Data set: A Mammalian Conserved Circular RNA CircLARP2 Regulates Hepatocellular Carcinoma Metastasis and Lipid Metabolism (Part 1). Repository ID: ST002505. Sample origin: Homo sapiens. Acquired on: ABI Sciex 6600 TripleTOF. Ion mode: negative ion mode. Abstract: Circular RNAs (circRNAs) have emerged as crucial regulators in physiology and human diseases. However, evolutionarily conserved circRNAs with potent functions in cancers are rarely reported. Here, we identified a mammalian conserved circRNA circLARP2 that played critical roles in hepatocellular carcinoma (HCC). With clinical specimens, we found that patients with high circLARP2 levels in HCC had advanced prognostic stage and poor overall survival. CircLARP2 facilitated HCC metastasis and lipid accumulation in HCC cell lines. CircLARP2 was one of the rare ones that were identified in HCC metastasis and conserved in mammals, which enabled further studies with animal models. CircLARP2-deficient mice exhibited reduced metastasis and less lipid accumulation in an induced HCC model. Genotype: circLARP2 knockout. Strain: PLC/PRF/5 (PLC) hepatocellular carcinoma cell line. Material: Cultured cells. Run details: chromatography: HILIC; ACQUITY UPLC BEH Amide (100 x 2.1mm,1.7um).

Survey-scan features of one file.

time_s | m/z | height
637 | 255.235 | 3.4e3
637 | 233.155 | 3.1e3
637 | 136.939 | 1.6e3
638 | 172.957 | 2.7e3
638 | 265.150 | 2.3e3
638 | 231.946 | 1.1e3
639 | 172.958 | 2.3e3
639 | 136.936 | 2.4e3
640 | 219.175 | 1.7e3
640 | 250.145 | 2.0e3
641 | 185.153 | 2.5e3
641 | 196.011 | 1.3e3
641 | 213.186 | 1.1e3
641 | 199.170 | 2.6e3
641 | 183.139 | 2.3e3
641 | 114.935 | 1.7e3
642 | 171.139 | 7.2e3
642 | 119.017 | 1.8e3
642 | 141.923 | 1.1e3
642 | 141.016 | 1.4e3
642 | 223.027 | 1.2e3
643 | 220.147 | 1.8e3
643 | 114.937 | 1.5e3
643 | 78.967 | 1.2e3
643 | 149.027 | 1.1e3
643 | 172.141 | 1.1e3
644 | 265.147 | 2.4e3
644 | 152.035 | 1.7e3
644 | 223.027 | 1.2e3
644 | 283.265 | 2.8e3
644 | 219.173 | 1.8e3
644 | 250.147 | 2.2e3
645 | 183.005 | 1.3e3
645 | 166.051 | 1.4e3
646 | 114.935 | 1.6e3
646 | 231.943 | 1.9e3
646 | 141.923 | 1.2e3
647 | 96.960 | 2.6e3
647 | 129.092 | 1.4e3
647 | 219.173 | 1.7e3
648 | 227.201 | 1.2e3
648 | 172.960 | 1.9e3
648 | 183.003 | 1.2e3
649 | 141.018 | 1.6e3
649 | 219.177 | 1.5e3
649 | 233.156 | 2.8e3
649 | 196.011 | 1.7e3
649 | 183.139 | 2.7e3
650 | 79.957 | 1.2e3
650 | 265.150 | 2.4e3
651 | 196.012 | 1.4e3
651 | 180.036 | 4.4e3
651 | 219.176 | 1.4e3
651 | 141.014 | 1.2e3
651 | 135.045 | 1.2e3
651 | 134.897 | 1.2e3
651 | 146.966 | 7.9e3
651 | 248.973 | 3.2e3
652 | 219.173 | 1.4e3
652 | 138.020 | 2.8e3
653 | 141.019 | 1.6e3
653 | 141.015 | 1.5e3
653 | 146.968 | 7.6e3
653 | 220.147 | 1.7e3
654 | 135.971 | 3.8e3
654 | 248.970 | 3.6e3
654 | 129.093 | 2.3e3
654 | 265.149 | 2.5e3
654 | 138.017 | 2.2e3
654 | 213.186 | 1.1e3
655 | 183.138 | 2.8e3
655 | 250.148 | 1.7e3
655 | 135.045 | 1.3e3
655 | 231.944 | 1.8e3
656 | 117.928 | 1.8e3
656 | 223.030 | 1.3e3
656 | 265.145 | 2.1e3
657 | 248.975 | 2.8e3
657 | 89.023 | 1.7e3
657 | 154.947 | 2.7e3
657 | 220.146 | 1.5e3
657 | 231.942 | 1.2e3
657 | 172.142 | 1.1e3
658 | 96.961 | 2.3e3
658 | 75.962 | 1.6e3
658 | 114.935 | 1.8e3
659 | 248.971 | 3.2e3
659 | 158.127 | 1.7e3
659 | 129.091 | 1.7e3
659 | 220.150 | 1.6e3
659 | 172.144 | 1.3e3
660 | 141.017 | 1.6e3
660 | 248.975 | 3.1e3
660 | 213.186 | 1.2e3
660 | 180.033 | 4.9e3
660 | 136.937 | 1.3e3
661 | 80.917 | 1.2e3
662 | 77.970 | 1.4e3
662 | 227.207 | 1.1e3
662 | 196.010 | 1.6e3
